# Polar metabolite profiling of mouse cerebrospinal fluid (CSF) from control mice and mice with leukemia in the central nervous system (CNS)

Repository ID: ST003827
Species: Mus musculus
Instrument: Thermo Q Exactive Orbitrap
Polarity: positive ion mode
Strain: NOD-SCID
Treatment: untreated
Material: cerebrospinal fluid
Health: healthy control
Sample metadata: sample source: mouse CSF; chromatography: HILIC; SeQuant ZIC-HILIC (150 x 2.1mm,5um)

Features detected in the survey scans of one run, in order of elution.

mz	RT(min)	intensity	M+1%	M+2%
127.039	8.23	1.2e6	-	-
277.089	8.23	1.0e6	-	-
158.092	8.23	9.8e5	-	-
408.179	8.23	6.5e5	-	-
248.123	8.23	3.9e5	-	-
331.064	8.23	3.5e5	-	-
380.154	8.23	2.7e5	-	-
186.039	8.26	1.5e6	-	-
307.095	8.26	1.0e6	-	-
237.108	8.26	7.7e5	-	-
257.048	8.26	6.7e5	-	-
342.081	8.26	5.9e5	-	-
140.126	8.26	4.9e5	-	-
250.105	8.26	4.8e5	-	-
165.058	8.26	3.9e5	-	-
302.105	8.26	3.8e5	-	-
464.138	8.26	3.7e5	-	-
452.139	8.26	3.5e5	-	-
359.038	8.26	2.8e5	-	-
271.092	8.29	1.4e6	-	-
286.103	8.29	9.1e5	-	-
203.055	8.29	8.6e5	-	-
249.094	8.29	5.1e5	-	-
374.165	8.29	3.3e5	-	-
265.111	8.31	2.3e6	16	-
224.076	8.31	2.3e6	-	-
338.144	8.31	9.0e5	-	-
211.107	8.31	7.4e5	-	-
255.107	8.31	4.6e5	-	-
269.133	8.31	3.8e5	-	-
272.133	8.31	3.7e5	-	-
351.139	8.31	3.6e5	-	-
242.113	8.31	2.9e5	-	-
384.149	8.31	2.7e5	-	-
343.160	8.31	2.6e5	-	-
264.107	8.34	2.5e6	-	-
149.026	8.34	9.1e5	-	-
258.096	8.34	7.2e5	-	-
275.159	8.34	6.3e5	-	-
226.118	8.34	3.0e5	-	-
454.154	8.34	2.7e5	-	-
135.055	8.34	2.6e5	-	-
143.154	8.36	1.6e6	-	-
303.118	8.36	8.4e5	-	-
378.138	8.36	6.7e5	-	-
393.149	8.36	4.1e5	-	-
289.150	8.36	4.0e5	-	-
89.071	8.36	3.6e5	-	-
261.144	8.36	3.0e5	-	-
286.091	8.39	1.1e6	-	-
247.128	8.39	7.7e5	-	-
266.123	8.39	5.0e5	-	-
412.144	8.39	3.2e5	-	-
96.081	8.42	3.2e5	-	-
90.091	8.44	1.6e6	-	-
279.118	8.44	1.4e6	-	-
347.088	8.44	8.7e5	-	-
186.053	8.44	8.3e5	-	-
202.988	8.44	6.8e5	-	-
375.082	8.44	5.8e5	-	-
259.139	8.44	3.9e5	-	-
174.087	8.47	2.4e6	-	-
203.079	8.47	1.2e6	-	-
247.139	8.47	7.0e5	-	-
344.089	8.47	5.0e5	-	-
167.037	8.47	3.9e5	-	-
123.055	8.50	2.2e6	-	-
149.034	8.50	2.2e6	-	-
204.063	8.50	2.1e6	-	-
109.039	8.50	1.4e6	-	-
127.050	8.50	1.4e6	-	-
247.057	8.50	8.5e5	-	-
257.112	8.50	8.1e5	-	-
216.050	8.50	7.8e5	-	-
243.047	8.50	7.7e5	-	-
312.128	8.50	7.1e5	-	-
268.081	8.50	6.2e5	-	-
208.071	8.50	5.8e5	-	-
316.064	8.50	5.3e5	-	-
384.091	8.50	4.7e5	-	-
306.014	8.52	4.3e5	-	-
120.061	8.52	4.1e5	-	-
215.054	8.52	3.5e5	-	-
325.092	8.52	3.0e5	-	-
181.060	8.55	2.1e6	-	-
278.133	8.55	5.1e5	-	-
193.082	8.55	3.9e5	-	-
168.042	8.55	3.7e5	-	-
241.129	8.55	3.7e5	-	-
160.060	8.58	2.4e6	-	-
319.004	8.58	2.0e6	-	-
85.028	8.58	1.0e6	-	-
217.070	8.58	7.1e5	-	-
72.044	8.58	6.2e5	-	-
217.090	8.58	5.5e5	-	-
218.079	8.58	5.3e5	-	-
565.997	8.58	5.1e5	-	-
342.048	8.58	5.1e5	-	-
472.109	8.58	4.5e5	-	-
120.069	8.58	4.5e5	-	-
